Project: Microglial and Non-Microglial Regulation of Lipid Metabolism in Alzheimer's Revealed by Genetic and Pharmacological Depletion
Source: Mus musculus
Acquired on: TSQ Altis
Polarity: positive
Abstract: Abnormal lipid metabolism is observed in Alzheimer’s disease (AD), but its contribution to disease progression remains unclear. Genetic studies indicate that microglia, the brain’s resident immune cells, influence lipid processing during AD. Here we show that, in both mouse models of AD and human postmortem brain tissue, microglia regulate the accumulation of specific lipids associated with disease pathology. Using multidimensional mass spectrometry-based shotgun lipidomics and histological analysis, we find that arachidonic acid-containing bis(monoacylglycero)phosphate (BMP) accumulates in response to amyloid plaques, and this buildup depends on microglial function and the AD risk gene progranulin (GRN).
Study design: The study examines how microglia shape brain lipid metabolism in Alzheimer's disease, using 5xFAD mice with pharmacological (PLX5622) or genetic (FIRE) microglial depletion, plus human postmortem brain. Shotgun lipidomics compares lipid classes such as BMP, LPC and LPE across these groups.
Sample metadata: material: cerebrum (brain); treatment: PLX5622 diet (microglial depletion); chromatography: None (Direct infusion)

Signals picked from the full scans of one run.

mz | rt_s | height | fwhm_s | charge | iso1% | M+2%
865.7 | 82 | 3.1e5 | 45 | - | - | -
991.0 | 82 | 2.6e5 | 42 | - | - | -
983.7 | 82 | 2.6e5 | 34 | 1 | 87 | -
925.6 | 82 | 2.5e5 | 7 | - | - | -
927.2 | 82 | 2.4e5 | 17 | - | - | -
603.3 | 82 | 2.3e5 | 10 | - | - | -
627.6 | 82 | 2.0e5 | 14 | - | - | -
968.1 | 82 | 1.9e5 | 7 | - | - | -
661.9 | 82 | 1.7e5 | 18 | - | - | -
896.1 | 83 | 3.3e5 | 18 | - | - | -
921.6 | 83 | 2.8e5 | 42 | - | - | -
985.7 | 83 | 2.7e5 | 55 | - | - | -
947.4 | 83 | 2.6e5 | 6 | - | - | -
972.9 | 83 | 2.6e5 | 6 | - | - | -
911.3 | 83 | 2.6e5 | 30 | - | - | -
959.2 | 83 | 2.5e5 | 28 | - | - | -
938.2 | 83 | 2.4e5 | 10 | - | - | -
645.2 | 83 | 2.0e5 | 7 | - | - | -
825.7 | 83 | 3.8e5 | 11 | - | - | -
971.1 | 83 | 3.6e5 | 18 | - | - | -
924.9 | 83 | 3.2e5 | 18 | - | - | -
956.7 | 83 | 3.0e5 | 39 | - | - | -
919.5 | 83 | 2.9e5 | 75 | 1 | 88 | -
908.3 | 83 | 2.9e5 | 10 | - | - | -
960.1 | 83 | 2.6e5 | 12 | - | - | -
856.3 | 83 | 2.6e5 | 10 | - | - | -
976.2 | 83 | 2.4e5 | 16 | - | - | -
958.3 | 83 | 2.4e5 | 10 | - | - | -
982.7 | 83 | 2.3e5 | 14 | - | - | -
973.6 | 83 | 2.1e5 | 16 | - | - | -
627.0 | 83 | 1.8e5 | 11 | - | - | -
916.9 | 84 | 3.5e5 | 13 | - | - | -
601.5 | 84 | 3.3e5 | 17 | - | - | -
859.8 | 84 | 3.1e5 | 6 | - | - | -
944.8 | 84 | 2.6e5 | 55 | - | - | -
987.7 | 84 | 2.5e5 | 26 | - | - | -
915.9 | 84 | 2.4e5 | 7 | - | - | -
978.3 | 84 | 2.3e5 | 23 | - | - | -
992.7 | 84 | 2.1e5 | 16 | - | - | -
964.5 | 84 | 2.1e5 | 7 | - | - | -
821.7 | 85 | 6.7e5 | 68 | - | - | -
732.8 | 85 | 3.6e5 | 11 | - | - | -
968.7 | 85 | 3.4e5 | 20 | - | - | -
716.4 | 85 | 3.3e5 | 13 | - | - | -
871.4 | 85 | 3.1e5 | 22 | - | - | -
994.3 | 85 | 2.8e5 | 6 | - | - | -
935.8 | 85 | 2.6e5 | 16 | - | - | -
937.0 | 85 | 2.5e5 | 34 | - | - | -
867.9 | 85 | 2.4e5 | 10 | - | - | -
879.9 | 85 | 2.4e5 | 17 | - | - | -
608.2 | 85 | 2.0e5 | 10 | - | - | -
626.1 | 85 | 1.3e5 | 21 | - | - | -
707.5 | 86 | 4.0e5 | 97 | - | - | -
951.4 | 86 | 2.4e5 | 18 | - | - | -
948.8 | 86 | 2.4e5 | 6 | - | - | -
955.5 | 86 | 2.4e5 | 10 | - | - | -
891.7 | 86 | 2.3e5 | 18 | - | - | -
637.6 | 86 | 1.9e5 | 14 | - | - | -
613.7 | 86 | 1.7e5 | 22 | - | - | -
746.7 | 87 | 8.2e5 | 13 | - | - | -
750.2 | 87 | 5.4e5 | 6 | - | - | -
826.3 | 87 | 3.7e5 | 14 | - | - | -
981.7 | 87 | 2.9e5 | 39 | - | - | -
688.0 | 87 | 2.8e5 | 38 | - | - | -
892.2 | 87 | 2.7e5 | 21 | - | - | -
619.5 | 87 | 2.1e5 | 15 | - | - | -
713.9 | 87 | 1.6e5 | 6 | - | - | -
674.9 | 87 | 3.5e5 | 3 | - | - | -
886.8 | 87 | 2.9e5 | 14 | - | - | -
720.1 | 87 | 2.7e5 | 36 | - | - | -
930.8 | 87 | 2.7e5 | 10 | - | - | -
881.2 | 87 | 2.6e5 | 22 | - | - | -
865.1 | 87 | 2.5e5 | 19 | - | - | -
926.0 | 87 | 2.4e5 | 9 | - | - | -
951.9 | 87 | 1.7e5 | 16 | - | - | -
640.7 | 87 | 1.7e5 | 21 | - | - | -
658.0 | 87 | 1.5e5 | 22 | - | - | -
912.3 | 88 | 3.0e5 | 25 | - | - | -
903.1 | 88 | 2.8e5 | 12 | - | - | -
934.5 | 88 | 2.7e5 | 18 | - | - | -
967.6 | 88 | 2.4e5 | 23 | - | - | -
980.9 | 88 | 2.2e5 | 8 | - | - | -
677.7 | 88 | 2.1e5 | 10 | - | - | -
678.4 | 88 | 2.0e5 | 63 | - | - | -
974.0 | 88 | 1.9e5 | 10 | - | - | -
648.8 | 88 | 1.6e5 | 6 | - | - | -
643.8 | 88 | 1.5e5 | 15 | - | - | -
614.7 | 88 | 1.5e5 | 9 | - | - | -
876.9 | 89 | 3.2e5 | 30 | - | - | -
943.8 | 89 | 3.1e5 | 10 | - | - | -
689.6 | 89 | 2.8e5 | 36 | - | - | -
879.0 | 89 | 2.8e5 | 12 | - | - | -
984.6 | 89 | 2.6e5 | 10 | - | - | -
690.5 | 89 | 2.6e5 | 9 | - | - | -
621.0 | 89 | 2.0e5 | 7 | - | - | -
918.4 | 89 | 1.6e5 | 6 | - | - | -
662.3 | 89 | 1.5e5 | 41 | - | - | -
749.7 | 90 | 6.5e5 | 15 | - | - | -
961.5 | 90 | 2.8e5 | 13 | - | - | -
873.3 | 90 | 2.5e5 | 22 | - | - | -
923.7 | 90 | 2.5e5 | 39 | - | - | -
931.8 | 90 | 2.4e5 | 21 | - | - | -
963.1 | 90 | 2.3e5 | 16 | - | - | -
993.9 | 90 | 2.3e5 | 22 | - | - | -
991.9 | 90 | 2.3e5 | 8 | - | - | -
638.2 | 90 | 1.9e5 | 15 | - | - | -
630.8 | 90 | 1.8e5 | 8 | - | - | -
636.6 | 90 | 1.5e5 | 10 | - | - | -
665.3 | 90 | 1.5e5 | 18 | - | - | -
634.3 | 90 | 1.5e5 | 14 | - | - | -
640.3 | 90 | 1.2e5 | 23 | - | - | -
913.2 | 91 | 2.8e5 | 6 | - | - | -
868.8 | 91 | 2.7e5 | 26 | - | - | -
606.1 | 91 | 1.3e5 | 13 | - | - | -
728.6 | 91 | 2.7e5 | 14 | - | - | -
964.2 | 91 | 2.4e5 | 14 | - | - | -
863.3 | 91 | 2.3e5 | 11 | - | - | -
989.9 | 91 | 2.3e5 | 26 | - | - | -
986.4 | 91 | 2.3e5 | 22 | - | - | -
883.1 | 92 | 3.0e5 | 14 | - | - | -
872.8 | 92 | 2.6e5 | 10 | - | - | -
965.7 | 92 | 2.4e5 | 7 | - | - | -
988.1 | 92 | 2.4e5 | 7 | - | - | -
946.1 | 92 | 2.1e5 | 12 | - | - | -
620.0 | 92 | 2.0e5 | 9 | - | - | -
844.3 | 93 | 4.4e5 | 8 | - | - | -
943.4 | 93 | 2.9e5 | 7 | - | - | -
904.1 | 93 | 2.9e5 | 18 | - | - | -
996.9 | 93 | 2.9e5 | 56 | 1 | 75 | -
940.6 | 93 | 2.8e5 | 28 | - | - | -
671.7 | 93 | 2.1e5 | 6 | - | - | -
922.0 | 93 | 2.0e5 | 6 | - | - | -
825.9 | 93 | 1.9e5 | 9 | - | - | -
650.0 | 93 | 1.6e5 | 14 | - | - | -
731.3 | 94 | 5.3e5 | 6 | - | - | -
687.6 | 94 | 3.0e5 | 23 | - | - | -
917.9 | 94 | 2.7e5 | 27 | - | - | -
885.9 | 94 | 2.5e5 | 11 | - | - | -
981.2 | 94 | 2.2e5 | 6 | - | - | -
641.2 | 94 | 1.7e5 | 15 | - | - | -
650.4 | 94 | 1.7e5 | 11 | - | - | -
607.5 | 94 | 1.6e5 | 8 | - | - | -
899.0 | 95 | 4.6e5 | 14 | - | - | -
934.8 | 95 | 2.8e5 | 18 | - | - | -
920.4 | 95 | 2.2e5 | 8 | - | - | -
924.2 | 95 | 1.7e5 | 9 | - | - | -
668.1 | 95 | 1.7e5 | 21 | - | - | -
869.5 | 95 | 2.8e5 | 13 | - | - | -
948.3 | 95 | 2.6e5 | 35 | - | - | -
942.5 | 95 | 2.6e5 | 40 | - | - | -
958.6 | 95 | 2.5e5 | 43 | - | - | -
956.2 | 95 | 2.5e5 | 23 | - | - | -
878.9 | 95 | 2.4e5 | 14 | - | - | -
912.1 | 95 | 2.4e5 | 5 | - | - | -
938.2 | 95 | 2.3e5 | 6 | - | - | -
972.8 | 95 | 2.2e5 | 26 | - | - | -
746.4 | 96 | 8.6e5 | 14 | - | - | -
946.9 | 96 | 2.7e5 | 76 | - | - | -
702.7 | 96 | 2.5e5 | 4 | - | - | -
928.4 | 96 | 2.0e5 | 7 | - | - | -
608.6 | 96 | 1.5e5 | 12 | - | - | -
625.9 | 96 | 9.2e4 | 5 | - | - | -
644.0 | 96 | 6.9e4 | 6 | - | - | -
897.2 | 97 | 3.5e5 | 18 | - | - | -
892.6 | 97 | 2.8e5 | 9 | - | - | -
950.7 | 97 | 2.5e5 | 29 | - | - | -
994.4 | 97 | 2.1e5 | 11 | - | - | -
622.8 | 97 | 2.0e5 | 10 | - | - | -
633.2 | 97 | 1.7e5 | 11 | - | - | -
929.5 | 98 | 2.7e5 | 37 | - | - | -
995.8 | 98 | 2.5e5 | 30 | - | - | -
993.0 | 98 | 2.3e5 | 19 | - | - | -
634.1 | 98 | 1.8e5 | 9 | - | - | -
715.7 | 99 | 2.9e5 | 38 | - | - | -
877.3 | 99 | 2.8e5 | 12 | 1 | 89 | -
950.0 | 99 | 2.3e5 | 7 | - | - | -
939.1 | 99 | 2.2e5 | 18 | - | - | -
612.0 | 99 | 1.5e5 | 17 | - | - | -
969.3 | 99 | 2.9e5 | 25 | - | - | -
917.2 | 99 | 2.9e5 | 9 | - | - | -
937.8 | 99 | 2.8e5 | 6 | - | - | -
967.3 | 99 | 2.7e5 | 18 | - | - | -
952.3 | 99 | 2.7e5 | 44 | 1 | 85 | -
862.1 | 99 | 2.5e5 | 13 | - | - | -
934.1 | 99 | 2.4e5 | 15 | - | - | -
875.3 | 99 | 2.3e5 | 21 | - | - | -
893.1 | 99 | 2.1e5 | 24 | - | - | -
650.6 | 99 | 1.2e5 | 8 | - | - | -
868.5 | 100 | 3.5e5 | 38 | - | - | -
888.2 | 100 | 3.1e5 | 40 | - | - | -
939.5 | 100 | 3.0e5 | 7 | - | - | -
922.4 | 100 | 3.0e5 | 6 | 1 | 62 | -
962.6 | 100 | 2.8e5 | 51 | - | - | -
913.1 | 100 | 2.7e5 | 11 | - | - | -
916.8 | 100 | 2.7e5 | 13 | - | - | -
958.4 | 100 | 2.4e5 | 10 | - | - | -
905.5 | 100 | 2.4e5 | 14 | - | - | -
989.3 | 100 | 2.4e5 | 40 | - | - | -
949.2 | 100 | 2.3e5 | 7 | - | - | -
901.1 | 100 | 2.3e5 | 10 | - | - | -
